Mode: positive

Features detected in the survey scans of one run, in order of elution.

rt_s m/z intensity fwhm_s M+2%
107 190.065 1.3e1 6 -
107 142.957 1.1e1 7 -
108 275.885 1.0e1 3 -
108 130.085 5.6e1 2 -
108 130.048 5.4e1 7 -
108 130.967 4.7e1 28 -
108 514.123 3.5e1 4 -
108 538.127 2.2e1 3 -
109 322.588 5.5e1 5 -
109 643.169 4.6e1 4 -
109 114.976 1.4e1 4 -
109 128.954 3.9e1 5 -
109 385.089 2.2e1 6 -
110 102.127 1.1e1 4 -
110 261.082 1.0e1 5 -
112 205.121 1.4e1 3 -
112 119.048 4.2e1 4 -
112 334.031 1.2e1 4 -
113 308.086 5.2e1 6 -
113 217.956 4.5e1 4 -
113 538.131 2.5e1 4 -
113 102.029 1.0e1 4 -
113 147.045 5.7e1 3 -
113 152.054 3.0e1 3 -
113 275.560 1.4e1 3 -
114 241.153 3.8e1 6 -
114 215.974 2.4e1 4 -
114 130.091 1.5e1 3 -
114 307.975 9.7e0 4 -
115 114.967 1.2e1 4 -
116 112.958 1.0e1 7 -
117 141.958 5.6e1 10 -
118 260.161 4.1e1 2 -
120 114.972 1.6e1 10 -
120 111.021 1.1e1 5 -
121 112.961 1.2e1 6 -
122 116.071 2.6e1 3 -
122 152.057 6.4e1 3 -
123 133.105 5.7e1 3 -
123 152.054 5.2e1 3 -
124 130.966 5.0e1 8 -
124 145.932 1.7e1 4 -
126 143.961 1.2e1 5 -
126 111.016 1.2e1 4 -
127 156.971 1.0e1 5 -
127 141.960 6.4e1 36 -
128 140.977 1.1e1 3 -
129 111.017 1.6e1 3 -
129 307.078 1.1e1 4 -
129 422.112 3.3e1 3 -
130 229.153 6.6e1 3 -
132 568.141 5.0e1 5 -
133 150.051 1.2e1 3 -
134 156.968 1.1e1 6 -
134 149.952 1.0e1 4 -
135 114.074 1.1e1 15 -
136 203.141 3.9e1 4 -
136 186.956 3.5e1 24 -
136 160.076 2.2e1 4 -
136 115.967 1.0e1 5 -
136 241.882 1.2e1 3 -
138 538.129 4.7e1 2 -
139 189.116 2.3e1 3 -
140 117.937 1.7e1 13 -
140 186.955 3.4e1 5 -
140 111.020 2.2e1 8 -
141 115.962 1.6e1 5 -
141 111.986 1.2e1 7 -
142 374.104 2.6e1 3 -
142 179.049 2.3e1 4 -
143 115.966 1.6e1 3 -
144 166.080 1.4e1 4 -
144 158.003 1.3e1 6 -
144 100.507 1.0e1 20 -
145 241.886 1.3e1 4 -
146 143.958 1.2e1 4 -
148 112.957 1.5e1 4 -
148 112.017 9.9e0 6 -
150 452.170 3.2e1 4 -
150 117.936 1.9e1 5 -
150 115.963 1.2e1 5 -
151 114.971 2.1e1 6 -
152 156.968 1.1e1 5 -
153 131.049 4.2e1 4 -
156 111.019 2.4e1 14 -
157 117.930 1.0e1 6 -
158 100.509 1.5e1 2 -
159 100.506 1.4e1 10 -
159 405.161 1.1e1 4 -
160 171.064 1.8e1 3 -
162 308.094 5.2e1 8 -
163 242.107 1.4e1 3 -
163 422.161 1.7e1 7 -
163 173.126 1.6e1 4 -
164 157.999 9.7e0 6 -
167 219.045 3.1e1 4 -
167 260.150 1.5e1 3 -
167 114.971 1.5e1 11 -
168 145.930 2.4e1 15 -
168 303.883 1.3e1 2 -
168 139.982 1.0e1 7 -
168 128.952 6.2e1 60 -
169 159.963 1.2e1 8 -
171 233.148 4.2e1 3 -
171 141.957 5.7e1 9 -
173 112.957 2.0e1 7 -
173 117.936 1.2e1 4 -
174 111.986 1.4e1 4 -
176 128.951 6.6e1 5 -
176 111.019 3.2e1 19 -
176 100.507 1.1e1 4 -
177 158.002 1.1e1 5 -
180 115.961 1.2e1 8 -
180 110.019 1.1e1 6 -
182 145.929 2.4e1 2 -
183 156.967 1.0e1 3 -
184 110.016 1.2e1 7 -
184 155.002 1.2e1 4 -
184 169.973 1.3e1 6 -
185 117.937 1.4e1 5 -
185 231.171 2.8e1 3 -
185 253.121 2.2e1 4 -
185 100.509 1.6e1 3 -
187 229.157 2.8e1 5 -
189 229.153 3.6e1 8 -
189 114.969 1.4e1 15 -
191 117.932 1.1e1 4 -
192 146.064 1.7e1 3 -
193 112.960 1.8e1 7 -
193 114.075 9.2e0 4 -
193 114.973 2.1e1 6 -
195 562.237 3.6e1 3 -
195 111.015 2.9e1 4 -
195 302.124 1.8e1 4 -
195 182.071 1.0e1 5 -
196 111.019 4.3e1 13 -
196 111.980 1.4e1 4 -
196 258.896 1.0e1 4 -
197 141.960 6.2e1 84 -
197 159.964 1.2e1 8 -
199 112.016 1.4e1 12 -
199 169.974 2.1e1 5 -
199 100.508 1.2e1 16 -
200 154.993 1.8e1 4 -
201 159.964 1.3e1 4 -
203 464.173 4.0e1 5 -
203 182.980 1.5e1 4 -
205 156.971 1.4e1 4 -
207 112.965 1.4e1 5 -
207 145.934 1.9e1 2 -
208 114.970 1.7e1 5 -
208 111.986 1.7e1 6 -
210 186.957 4.8e1 18 -
210 112.960 1.1e1 7 -
211 611.144 4.2e1 3 -
211 169.978 1.6e1 3 -
211 110.019 1.3e1 10 -
212 114.972 1.4e1 3 -
212 139.993 1.1e1 5 -
212 145.934 2.3e1 5 -
213 127.074 2.3e1 2 -
213 115.968 1.6e1 16 -
216 681.071 3.2e1 4 -
216 608.609 2.7e1 4 -
216 1216.192 1.9e1 3 -
216 100.505 1.1e1 5 -
217 635.069 3.5e1 3 -
217 614.148 2.0e1 3 -
218 436.174 6.1e1 10 -
218 143.960 1.4e1 5 -
219 111.986 2.1e1 5 -
219 145.927 1.5e1 4 -
219 100.509 1.3e1 10 -
220 212.163 2.6e1 4 -
221 111.980 2.2e1 3 -
222 114.972 1.4e1 3 -
223 401.156 3.3e1 3 -
223 156.968 1.2e1 6 -
223 241.890 1.0e1 5 -
223 145.932 2.0e1 5 -
223 100.513 1.3e1 3 -
225 186.960 4.5e1 5 -
225 111.983 2.3e1 3 -
225 159.959 1.6e1 4 -
225 143.960 1.1e1 4 -
225 149.949 1.1e1 7 -
226 408.181 4.8e1 2 -
227 635.060 5.8e1 6 -
227 339.053 1.3e1 6 -
227 340.551 1.1e1 5 -
227 684.060 1.1e1 2 -
228 1741.418 2.8e1 2 -
228 924.117 2.0e1 3 -
228 681.071 5.4e1 5 -
228 604.132 3.2e1 8 -
228 1163.305 2.2e1 3 -
228 685.051 1.4e1 4 -
228 114.075 1.2e1 4 -
229 597.154 4.9e1 7 -
229 338.552 3.6e1 4 -
229 610.111 1.6e1 3 -
229 112.963 1.4e1 6 -
229 406.166 6.2e1 3 -
230 724.055 1.5e1 5 -
231 408.179 6.6e1 4 -
231 924.629 2.7e1 6 -
231 112.959 1.5e1 6 -
231 159.965 1.2e1 6 -
231 171.993 1.2e1 6 -
231 338.545 3.5e1 7 -
232 409.178 3.4e1 5 -
232 169.979 1.1e1 3 -
232 245.182 4.1e1 4 -
232 110.016 1.6e1 4 -
233 587.132 5.2e1 3 -
233 406.165 4.5e1 4 -
233 568.152 4.1e1 2 -
233 186.960 4.1e1 4 -
233 618.068 3.3e1 3 -
233 600.607 1.9e1 3 -
233 619.090 2.9e1 5 -
233 145.932 1.3e1 3 -
233 100.508 1.0e1 9 -
234 115.964 1.3e1 8 -
235 609.133 6.0e1 4 -
235 209.152 5.8e1 4 -
235 1222.302 3.2e1 2 -
235 659.139 1.8e1 5 -
236 333.037 3.0e1 3 -
236 143.957 1.5e1 4 -
236 215.127 1.3e1 4 -
237 186.955 3.7e1 5 -
237 111.983 1.8e1 14 -
238 757.217 2.4e1 3 -
238 640.276 1.7e1 3 -
238 128.951 6.6e1 33 -
238 110.015 1.3e1 5 -
239 422.163 3.8e1 3 -
239 112.015 1.9e1 6 -
239 156.975 1.5e1 5 -
239 175.145 2.0e1 4 -
239 155.004 1.1e1 4 -
241 156.966 1.4e1 9 -
241 159.959 1.0e1 6 -
241 114.969 1.5e1 8 -
243 331.553 1.5e1 3 -
244 708.061 1.6e1 2 -
244 1151.277 2.0e1 4 -
245 566.520 2.6e1 3 -
245 1068.112 3.1e1 2 -
246 293.064 3.3e1 3 -
246 613.152 1.4e1 4 -
247 182.975 1.3e1 4 -
247 111.018 4.2e1 43 -
248 112.957 1.7e1 4 -
248 114.973 1.4e1 8 -
248 145.925 1.6e1 3 -
248 159.962 1.2e1 7 -
249 611.153 5.1e1 6 -
249 806.188 1.8e1 2 -
249 110.014 1.1e1 7 -
249 771.192 2.9e1 4 -
249 665.070 2.7e1 3 -
249 1129.281 1.9e1 2 -
249 115.965 1.9e1 4 -
249 331.547 1.6e1 2 -
249 581.150 1.5e1 4 -
250 1182.224 2.6e1 3 -
250 1183.212 2.6e1 2 -
250 567.478 1.5e1 4 -
250 603.123 1.2e1 3 -
250 592.108 3.1e1 4 -
250 618.563 2.2e1 4 -
250 1151.297 1.5e1 4 -
250 156.964 1.4e1 4 -
250 568.379 1.0e1 4 -
251 593.133 2.5e1 4 -
251 566.589 2.0e1 3 -
252 159.100 2.3e1 4 -
252 597.153 2.3e1 5 -
253 177.053 1.4e1 3 -
254 757.206 1.9e1 5 -
254 100.508 1.5e1 4 -
255 114.072 1.0e1 3 -
256 186.955 5.4e1 5 -
256 115.964 1.6e1 6 -
256 145.931 1.7e1 8 -
256 110.018 1.2e1 2 -
257 647.072 1.2e1 2 -
257 326.049 1.2e1 5 -
257 648.583 2.1e1 4 -
257 649.569 1.4e1 4 -
258 529.041 3.9e1 3 -
258 596.706 3.3e1 2 -
258 518.201 1.2e1 5 -
258 595.690 1.1e1 4 -
258 738.069 1.1e1 3 -
258 111.984 2.2e1 6 -
259 128.954 6.0e1 10 -
259 536.233 2.6e1 3 -
260 112.019 1.8e1 6 -
260 611.153 2.4e1 7 -
261 115.966 1.6e1 6 -
261 100.508 1.5e1 25 -
262 580.175 3.0e1 5 -
262 171.990 1.8e1 7 -
262 145.928 1.6e1 5 -
263 110.016 1.6e1 4 -
263 197.081 5.8e1 3 -
263 105.033 3.9e1 3 -
263 779.181 1.9e1 3 -
263 114.970 1.6e1 10 -
263 396.101 1.0e1 3 -
264 518.221 2.5e1 6 -
264 114.073 1.0e1 5 -
265 809.174 4.7e1 3 -
265 789.812 2.6e1 3 -
265 840.114 6.1e1 4 -
265 819.197 4.5e1 3 -
265 1464.285 2.1e1 4 -
265 759.580 1.2e1 5 -
266 340.053 3.0e1 5 -
266 177.055 2.7e1 3 -
266 665.076 2.0e1 4 -
266 182.984 1.0e1 3 -
266 139.989 9.4e0 7 -
267 111.987 2.2e1 3 -
267 577.161 2.0e1 5 -
268 145.931 1.9e1 9 -
268 154.985 1.4e1 4 -
269 496.201 1.1e1 4 -
270 111.982 2.3e1 7 -
271 611.148 1.7e1 6 -
272 130.969 6.6e1 10 -
272 653.137 3.4e1 4 -
272 565.146 2.0e1 7 -
272 112.957 1.2e1 3 -
273 110.019 1.7e1 6 -
275 186.959 4.8e1 13 -
276 785.192 1.8e1 3 -
277 102.019 1.1e1 4 -
277 163.131 2.2e1 4 -
277 115.965 1.9e1 9 -
278 145.929 2.1e1 4 -
278 128.952 6.6e1 33 -
279 438.000 2.1e1 5 -
279 669.171 5.4e1 3 -
279 593.154 5.3e1 5 -
279 520.191 4.0e1 2 -
279 110.016 2.4e1 3 -
280 787.196 6.4e1 4 -
281 112.016 2.9e1 13 -
283 156.971 1.3e1 5 -
283 143.958 1.1e1 4 -
283 115.968 1.9e1 8 -
284 287.058 2.7e1 3 -
284 169.976 1.5e1 7 -
285 126.959 9.5e0 5 -
286 110.017 1.6e1 5 -
286 114.970 1.4e1 17 -
286 478.113 1.2e1 4 -
287 186.956 5.1e1 18 -
288 159.966 1.6e1 8 -
290 111.980 2.0e1 8 -
290 154.997 1.0e1 3 -
290 374.996 1.8e1 2 -
291 428.065 3.9e1 3 -
291 147.045 2.2e1 5 -
291 856.146 3.7e1 3 -
291 827.659 2.3e1 3 -
291 815.191 2.2e1 3 -
291 428.578 1.6e1 4 -
291 1657.365 1.3e1 2 -
291 114.967 1.1e1 4 -
292 839.618 2.0e1 4 -
292 624.274 2.5e1 12 -
292 824.632 1.6e1 3 -
292 100.510 1.4e1 8 -
293 649.073 3.5e1 3 -
293 624.283 3.2e1 4 -
293 413.065 3.2e1 2 -
293 1595.318 2.4e1 4 -
293 770.180 2.2e1 3 -
293 793.199 6.4e1 5 -
294 385.129 3.9e1 5 -
294 140.995 1.0e1 7 -
294 156.968 1.8e1 7 -
295 158.002 1.3e1 5 -
295 145.931 2.1e1 7 -
296 111.018 5.4e1 60 -
296 169.979 2.2e1 10 -
297 141.959 5.1e1 24 -
298 112.018 2.9e1 8 -
298 115.966 1.8e1 12 -
298 186.956 5.3e1 14 -
298 595.167 1.7e1 5 -
298 845.165 1.6e1 3 -
298 154.987 1.4e1 12 -
299 114.973 1.6e1 8 -
300 156.971 1.3e1 4 -
